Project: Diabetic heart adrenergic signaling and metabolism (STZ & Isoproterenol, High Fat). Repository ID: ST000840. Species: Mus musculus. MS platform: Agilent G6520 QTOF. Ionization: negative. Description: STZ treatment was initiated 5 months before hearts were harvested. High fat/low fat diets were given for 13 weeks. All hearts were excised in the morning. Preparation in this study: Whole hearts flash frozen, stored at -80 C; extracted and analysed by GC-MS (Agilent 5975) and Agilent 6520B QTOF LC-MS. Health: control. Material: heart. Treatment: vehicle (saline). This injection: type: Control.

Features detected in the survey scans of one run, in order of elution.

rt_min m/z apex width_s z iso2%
6.15 488.231 9.4e2 13 - -
6.17 538.168 2.0e3 54 - -
6.17 874.557 1.5e3 54 1 -
6.17 177.079 8.0e2 33 - -
6.19 143.098 3.0e3 23 - -
6.19 812.502 2.7e3 53 1 -
6.19 368.346 1.5e3 10 - -
6.19 781.525 1.4e3 51 - -
6.19 241.201 8.3e2 29 - -
6.20 159.092 4.2e3 21 - -
6.20 221.104 9.3e2 24 - -
6.22 887.590 1.6e3 53 1 -
6.22 727.492 1.0e3 19 - -
6.22 839.528 9.3e2 58 - -
6.22 723.470 8.3e2 17 - -
6.23 110.969 1.4e3 20 - -
6.25 870.546 1.8e3 63 - -
6.25 719.450 1.1e3 28 - -
6.25 775.510 1.1e3 20 - -
6.25 146.012 9.8e2 19 - -
6.25 802.518 9.6e2 13 - -
6.27 172.947 1.7e3 100 - -
6.27 806.528 1.6e3 65 1 -
6.27 838.523 1.5e3 108 - -
6.27 882.530 9.6e2 13 - -
6.28 407.135 1.2e3 8 - -
6.28 540.167 1.2e3 51 - -
6.28 881.512 1.1e3 7 1 -
6.28 730.459 9.7e2 81 1 -
6.30 858.552 9.6e2 12 - -
6.30 711.912 8.9e2 92 - -
6.33 243.033 1.6e3 17 - -
6.33 829.527 9.9e2 6 - -
6.35 768.520 2.0e3 83 - -
6.35 380.073 1.3e3 61 - -
6.35 744.479 9.3e2 20 - -
6.37 343.108 2.2e3 68 - -
6.37 221.057 1.7e3 51 - -
6.37 271.087 1.5e3 66 - -
6.38 853.546 2.5e3 69 - -
6.38 211.074 2.0e3 6 - -
6.38 407.138 1.1e3 33 - -
6.38 92.921 1.1e3 64 - -
6.38 1159.950 1.0e3 96 - -
6.40 249.132 1.4e3 21 - -
6.40 243.035 1.3e3 12 - -
6.40 814.511 1.3e3 25 - -
6.40 858.541 1.1e3 31 - -
6.40 1009.972 8.1e2 250 - -
6.40 802.530 7.9e2 16 - -
6.42 600.211 1.2e3 40 - -
6.42 693.420 9.3e2 24 - -
6.42 247.032 8.5e2 38 - -
6.43 795.501 3.4e3 69 - -
6.45 698.458 2.4e3 63 - -
6.45 775.497 1.4e3 37 - -
6.45 201.102 9.6e2 16 - -
6.45 359.103 8.0e2 10 - -
6.47 173.093 2.6e3 20 - -
6.47 876.563 1.6e3 10 - -
6.47 1112.947 1.2e3 211 - -
6.47 778.542 9.4e2 11 - -
6.47 871.592 8.0e2 25 - -
6.48 828.524 2.4e3 97 1 -
6.48 173.098 2.4e3 8 - -
6.48 881.503 1.8e3 15 1 24
6.48 137.015 1.8e3 15 - -
6.48 769.510 1.1e3 13 - -
6.48 764.495 1.0e3 18 - -
6.48 160.088 9.9e2 15 - -
6.48 303.040 8.2e2 17 - -
6.50 723.467 1.4e3 83 - -
6.50 658.548 8.3e2 87 - -
6.50 680.588 8.1e2 30 - -
6.50 761.470 8.1e2 16 - -
6.52 756.520 3.2e3 62 1 -
6.52 380.070 1.5e3 27 - -
6.52 381.077 1.0e3 40 - -
6.52 699.461 9.9e2 40 - -
6.52 749.473 8.1e2 33 - -
6.53 742.508 3.3e3 65 1 -
6.53 880.547 2.2e3 46 - -
6.53 822.532 1.4e3 32 - -
6.55 671.438 1.8e3 53 1 -
6.55 876.551 1.7e3 56 1 -
6.55 730.449 1.1e3 10 - -
6.58 378.072 3.2e3 123 - -
6.58 279.010 8.7e2 21 - -
6.58 847.579 8.6e2 19 - -
6.60 171.093 4.2e3 21 1 -
6.60 825.536 1.3e3 31 - -
6.60 271.089 1.0e3 9 - -
6.62 856.513 1.4e3 36 - -
6.62 724.470 9.2e2 53 - -
6.63 878.558 3.9e3 46 1 -
6.63 815.514 9.0e2 31 - -
6.65 821.526 2.3e3 62 - -
6.65 744.485 8.8e2 14 - -
6.65 668.549 8.2e2 46 - -
6.67 697.453 3.6e3 68 - -
